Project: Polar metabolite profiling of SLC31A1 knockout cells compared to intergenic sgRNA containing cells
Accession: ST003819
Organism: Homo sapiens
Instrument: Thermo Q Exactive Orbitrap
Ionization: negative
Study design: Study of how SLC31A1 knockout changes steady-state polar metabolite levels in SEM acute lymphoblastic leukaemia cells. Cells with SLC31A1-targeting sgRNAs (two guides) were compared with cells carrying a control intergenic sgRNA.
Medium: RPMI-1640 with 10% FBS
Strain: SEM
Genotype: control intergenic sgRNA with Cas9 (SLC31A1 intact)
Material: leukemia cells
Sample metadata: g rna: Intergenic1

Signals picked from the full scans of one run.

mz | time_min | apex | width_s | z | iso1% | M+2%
228.051 | 10.32 | 3.8e6 | 12 | 1 | 10 | -
277.943 | 10.38 | 6.5e6 | 17 | 1 | 7 | 11
123.999 | 10.40 | 4.4e6 | 104 | - | - | -
231.051 | 10.42 | 1.5e7 | 9 | 1 | 9 | 1
231.015 | 10.42 | 5.1e6 | 9 | 1 | 9 | -
157.014 | 10.46 | 4.0e6 | 10 | 1 | 6 | -
335.062 | 10.48 | 4.0e6 | 13 | 1 | 13 | -
281.051 | 10.51 | 3.6e6 | 13 | 1 | 10 | -
145.014 | 10.55 | 7.4e6 | 12 | 1 | 6 | -
101.024 | 10.55 | 3.0e6 | 13 | 1 | 7 | -
325.078 | 10.59 | 6.6e6 | 14 | 1 | 13 | 3
163.025 | 10.61 | 4.8e7 | 16 | 1 | 6 | 1
207.015 | 10.61 | 4.2e7 | 14 | 1 | 7 | 2
423.022 | 10.61 | 4.1e7 | 9 | 1 | 14 | 3
75.009 | 10.61 | 3.2e7 | 14 | 1 | 2 | 1
415.037 | 10.61 | 1.0e7 | 13 | 1 | 14 | 5
422.026 | 10.61 | 9.9e6 | 9 | - | - | -
171.030 | 10.69 | 5.6e6 | 10 | 1 | 7 | -
242.031 | 10.69 | 3.6e6 | 13 | 1 | 11 | -
205.035 | 10.69 | 2.8e6 | 13 | 1 | 9 | -
215.020 | 10.69 | 2.5e6 | 10 | 1 | 9 | -
105.019 | 10.71 | 1.6e7 | 14 | - | - | -
103.004 | 10.75 | 6.0e6 | 9 | 1 | 4 | -
245.971 | 10.75 | 3.9e6 | 12 | 1 | 7 | 4
105.019 | 10.78 | 8.8e7 | 3 | - | - | -
187.025 | 10.78 | 5.3e6 | 10 | 1 | 9 | -
175.025 | 10.82 | 2.6e6 | 12 | 1 | 8 | -
105.019 | 10.86 | 1.2e8 | 14 | 1 | 3 | 1
177.004 | 10.86 | 1.7e7 | 15 | 1 | 6 | 1
363.001 | 10.88 | 1.0e8 | 12 | 1 | 11 | 3
362.005 | 10.88 | 2.5e7 | 12 | - | - | -
115.004 | 10.88 | 6.4e6 | 12 | 1 | 5 | -
396.972 | 10.88 | 5.5e6 | 13 | 1 | 12 | 4
193.035 | 10.88 | 2.6e6 | 13 | 1 | 6 | -
291.016 | 10.88 | 2.5e6 | 13 | 1 | 10 | -
133.014 | 10.90 | 7.6e7 | 10 | 1 | 4 | 1
319.012 | 10.90 | 1.2e7 | 9 | 1 | 9 | 3
349.022 | 10.90 | 7.0e6 | 17 | 1 | 9 | 3
318.015 | 10.90 | 2.9e6 | 9 | - | - | -
247.026 | 10.90 | 2.5e6 | 10 | 1 | 7 | -
179.056 | 10.92 | 2.1e7 | 10 | 1 | 7 | 1
422.038 | 10.94 | 6.2e6 | 9 | 1 | 15 | 3
192.051 | 10.96 | 1.0e7 | 9 | 1 | 6 | -
527.957 | 10.98 | 2.5e6 | 13 | - | - | -
505.988 | 11.00 | 1.5e7 | 13 | 1 | 12 | 3
99.009 | 11.00 | 2.5e6 | 13 | - | - | -
170.994 | 11.01 | 7.4e6 | 12 | 1 | 8 | -
393.067 | 11.01 | 3.7e6 | 13 | 1 | 19 | -
234.062 | 11.03 | 2.7e6 | 10 | 1 | 10 | -
119.035 | 11.05 | 3.5e6 | 6 | 1 | 5 | -
136.033 | 11.05 | 3.0e6 | 5 | - | - | -
217.035 | 11.07 | 2.3e7 | 14 | 1 | 10 | 1
247.046 | 11.07 | 3.5e6 | 10 | 1 | 9 | -
393.012 | 11.09 | 3.5e7 | 22 | 1 | 13 | 3
392.016 | 11.09 | 9.2e6 | 13 | - | - | -
198.004 | 11.09 | 4.1e6 | 12 | 1 | 7 | -
311.062 | 11.11 | 1.2e7 | 12 | 1 | 12 | 3
379.033 | 11.11 | 4.2e6 | 21 | 1 | 15 | 5
191.020 | 11.15 | 1.2e7 | 10 | 1 | 7 | -
261.025 | 11.17 | 2.9e6 | 15 | 1 | 10 | -
565.049 | 11.17 | 2.6e6 | 13 | 1 | 21 | -
135.030 | 11.21 | 3.4e8 | 15 | 1 | 0 | 1
423.022 | 11.21 | 1.8e8 | 18 | 1 | 14 | 4
207.015 | 11.21 | 6.8e7 | 16 | 1 | 7 | 2
422.026 | 11.21 | 4.4e7 | 18 | - | - | -
136.033 | 11.21 | 1.5e7 | 15 | - | - | -
456.992 | 11.21 | 4.9e6 | 15 | 1 | 23 | -
415.037 | 11.21 | 3.0e6 | 14 | 1 | 14 | -
279.036 | 11.28 | 4.1e6 | 13 | - | - | -
351.038 | 11.28 | 3.0e6 | 25 | 1 | 12 | -
273.025 | 11.30 | 7.1e6 | 12 | 1 | 10 | 2
176.020 | 11.30 | 2.9e6 | 10 | - | - | -
275.041 | 11.32 | 2.9e6 | 14 | 1 | 11 | -
104.035 | 11.32 | 2.8e6 | 10 | - | - | -
309.046 | 11.36 | 3.9e6 | 13 | 1 | 14 | 4
163.025 | 11.42 | 1.2e7 | 13 | - | - | -
249.025 | 11.46 | 3.7e6 | 10 | 1 | 10 | -
182.010 | 11.48 | 6.7e6 | 10 | 1 | 7 | -
341.073 | 11.48 | 3.4e6 | 10 | 1 | 11 | -
136.033 | 11.50 | 5.4e6 | 17 | - | - | -
335.006 | 11.55 | 3.8e7 | 16 | 1 | 10 | 3
334.010 | 11.55 | 9.9e6 | 15 | - | - | -
246.990 | 11.61 | 6.4e7 | 9 | 1 | 7 | 2
245.994 | 11.61 | 1.5e7 | 9 | - | - | -
358.938 | 11.61 | 9.7e6 | 12 | 1 | 13 | 5
291.016 | 11.61 | 4.2e6 | 15 | 1 | 12 | 3
203.001 | 11.61 | 2.5e6 | 8 | 1 | 9 | -
118.998 | 11.63 | 2.3e8 | 12 | 1 | 3 | 1
72.993 | 11.63 | 8.3e6 | 12 | 1 | 3 | -
280.961 | 11.63 | 8.3e6 | 10 | 1 | 6 | 4
192.981 | 11.63 | 3.0e6 | 12 | 1 | 6 | 4
149.009 | 11.65 | 4.9e6 | 12 | 1 | 5 | -
263.021 | 11.65 | 3.2e6 | 16 | - | - | -
335.043 | 11.73 | 1.3e7 | 22 | 1 | 12 | 3
334.046 | 11.73 | 2.9e6 | 22 | - | - | -
303.036 | 11.77 | 4.4e6 | 9 | 1 | 12 | -
88.988 | 11.78 | 1.0e7 | 3 | - | - | -
337.022 | 11.78 | 5.4e6 | 7 | 1 | 10 | -
221.030 | 11.78 | 3.5e6 | 9 | 1 | 11 | -
425.038 | 11.80 | 8.0e6 | 8 | 1 | 17 | -
427.054 | 11.82 | 8.0e6 | 6 | 1 | 14 | 4
165.040 | 11.84 | 5.2e7 | 13 | 1 | 6 | 1
209.030 | 11.84 | 2.3e7 | 12 | 1 | 8 | 2
279.036 | 11.84 | 3.6e6 | 9 | 1 | 11 | -
147.030 | 11.84 | 2.6e6 | 23 | 1 | 6 | -
304.996 | 11.86 | 6.1e6 | 8 | 1 | 10 | -
179.020 | 11.86 | 3.7e6 | 19 | - | - | -
307.011 | 11.88 | 2.6e7 | 13 | 1 | 9 | 3
306.015 | 11.88 | 6.0e6 | 13 | - | - | -
322.971 | 11.88 | 4.8e6 | 12 | 1 | 10 | -
277.001 | 11.90 | 3.1e6 | 12 | 1 | 10 | -
220.939 | 11.92 | 7.4e7 | 13 | 1 | 4 | 4
148.955 | 11.92 | 3.0e7 | 13 | 1 | 2 | 4
88.988 | 11.94 | 2.7e8 | 10 | 1 | 2 | 1
299.916 | 11.94 | 5.2e6 | 14 | 1 | 30 | -
154.947 | 11.94 | 3.7e6 | 15 | - | - | -
221.939 | 11.94 | 2.9e6 | 14 | - | - | -
298.917 | 11.96 | 5.7e7 | 14 | - | - | -
300.914 | 11.96 | 3.6e6 | 14 | - | - | -
226.932 | 11.98 | 4.4e6 | 14 | - | - | -
376.894 | 12.04 | 2.5e6 | 19 | 1 | 17 | -
482.961 | 12.05 | 4.0e6 | 14 | 1 | 10 | 4
232.046 | 12.13 | 8.2e6 | 14 | 1 | 9 | -
219.015 | 12.19 | 4.2e6 | 12 | 1 | 8 | -
248.041 | 12.33 | 1.1e7 | 12 | 1 | 10 | 1
204.051 | 12.33 | 1.0e7 | 12 | 1 | 7 | 1
191.020 | 12.34 | 2.0e7 | 14 | 1 | 7 | 2
221.030 | 12.34 | 1.2e7 | 12 | 1 | 8 | 2
271.009 | 12.36 | 2.5e6 | 14 | 1 | 10 | -
207.015 | 12.44 | 3.1e6 | 16 | 1 | 8 | -
249.025 | 12.50 | 7.7e6 | 12 | 1 | 10 | 2
337.041 | 12.60 | 5.2e6 | 13 | 1 | 12 | 4
319.031 | 12.64 | 1.4e7 | 12 | 1 | 12 | 2
118.998 | 12.71 | 2.7e6 | 7 | - | - | -
133.014 | 12.71 | 2.5e6 | 9 | 1 | 4 | -
197.987 | 12.81 | 1.7e8 | 50 | 1 | 7 | 1
117.019 | 12.81 | 2.6e6 | 7 | - | - | -
307.031 | 12.83 | 1.9e7 | 13 | 1 | 12 | 3
94.981 | 12.83 | 8.9e6 | 131 | - | - | -
153.997 | 12.85 | 7.8e7 | 49 | 1 | 7 | 5
123.999 | 12.85 | 1.1e7 | 44 | 1 | 6 | -
106.996 | 12.85 | 6.0e6 | 45 | - | - | -
199.982 | 12.87 | 7.9e6 | 47 | 1 | 8 | -
129.019 | 12.91 | 3.9e6 | 13 | 1 | 5 | -
219.015 | 12.91 | 2.7e6 | 12 | 1 | 10 | -
349.042 | 12.97 | 5.1e6 | 14 | 1 | 13 | 3
337.041 | 13.02 | 1.3e7 | 14 | 1 | 12 | 3
189.004 | 13.08 | 1.7e7 | 11 | 1 | 7 | 2
116.983 | 13.22 | 9.2e6 | 22 | - | - | -
307.031 | 13.36 | 1.1e7 | 28 | 1 | 11 | 2
271.009 | 13.36 | 6.1e6 | 13 | 1 | 10 | 2
159.030 | 13.44 | 6.7e6 | 13 | 1 | 6 | -
277.020 | 13.46 | 1.5e7 | 12 | 1 | 10 | 2
231.015 | 13.46 | 6.2e6 | 13 | 1 | 9 | 2
163.025 | 13.46 | 3.9e6 | 13 | 1 | 5 | -
94.981 | 13.53 | 8.4e6 | 8 | - | - | -
337.041 | 13.57 | 1.2e7 | 14 | 1 | 12 | 3
320.063 | 13.83 | 1.3e7 | 13 | 1 | 13 | 2
302.052 | 13.83 | 7.6e6 | 13 | 1 | 13 | 2
94.981 | 13.93 | 8.9e6 | 22 | - | - | -
140.983 | 13.95 | 5.5e6 | 11 | 1 | 6 | -
157.014 | 14.06 | 2.9e6 | 12 | 1 | 7 | -
94.981 | 14.65 | 8.4e6 | 38 | - | - | -
94.981 | 15.15 | 8.3e6 | 30 | - | - | -
259.010 | 15.33 | 2.5e6 | 13 | 1 | 10 | 2
271.009 | 15.40 | 2.0e7 | 13 | 1 | 11 | 2
94.981 | 15.46 | 8.2e6 | 81 | - | - | -
275.004 | 15.54 | 5.9e6 | 11 | 1 | 10 | 3
238.892 | 15.56 | 2.6e6 | 18 | - | - | -
271.010 | 16.00 | 1.0e7 | 13 | 1 | 11 | 2
287.005 | 16.06 | 2.4e6 | 17 | 1 | 11 | 2
94.981 | 17.22 | 8.3e6 | 34 | - | - | -
94.981 | 17.36 | 8.3e6 | 4 | - | - | -
94.981 | 17.48 | 8.2e6 | 42 | - | - | -
172.958 | 17.56 | 3.5e6 | 51 | - | - | -
80.012 | 17.99 | 3.3e6 | 22 | - | - | -
145.984 | 18.01 | 3.4e6 | 25 | 1 | 5 | -
188.939 | 18.05 | 3.9e7 | 24 | 1 | 3 | 1
347.886 | 18.05 | 2.5e7 | 17 | - | - | -
312.914 | 18.05 | 5.5e6 | 21 | 1 | 5 | 3
206.950 | 18.05 | 5.1e6 | 24 | - | - | -
401.871 | 18.05 | 3.9e6 | 16 | 1 | 36 | -
579.811 | 18.05 | 2.6e6 | 15 | 1 | 14 | -
771.748 | 18.05 | 2.6e6 | 15 | 1 | 13 | -
122.967 | 18.07 | 3.9e7 | 26 | 1 | 1 | -
268.924 | 18.07 | 3.5e7 | 21 | 1 | 3 | 2
100.985 | 18.07 | 1.2e7 | 28 | 1 | 1 | 1
166.957 | 18.07 | 1.1e7 | 26 | - | - | -
718.764 | 18.07 | 6.9e6 | 16 | 1 | 11 | -
140.978 | 18.07 | 5.5e6 | 28 | - | - | -
559.815 | 18.07 | 4.2e6 | 15 | 1 | 11 | -
612.799 | 18.09 | 1.7e7 | 17 | 1 | 9 | 4
824.729 | 18.09 | 1.0e7 | 16 | 1 | 12 | 6
184.968 | 18.09 | 3.4e6 | 28 | 1 | 5 | -
162.960 | 18.11 | 1.1e8 | 24 | 1 | 1 | -
228.932 | 18.11 | 1.1e8 | 23 | 1 | 2 | 1
400.868 | 18.11 | 7.4e7 | 18 | - | - | -
334.896 | 18.11 | 6.7e7 | 21 | 1 | 4 | 2
294.904 | 18.11 | 5.8e7 | 21 | 1 | 4 | 2
440.860 | 18.11 | 3.0e7 | 18 | 1 | 5 | 3
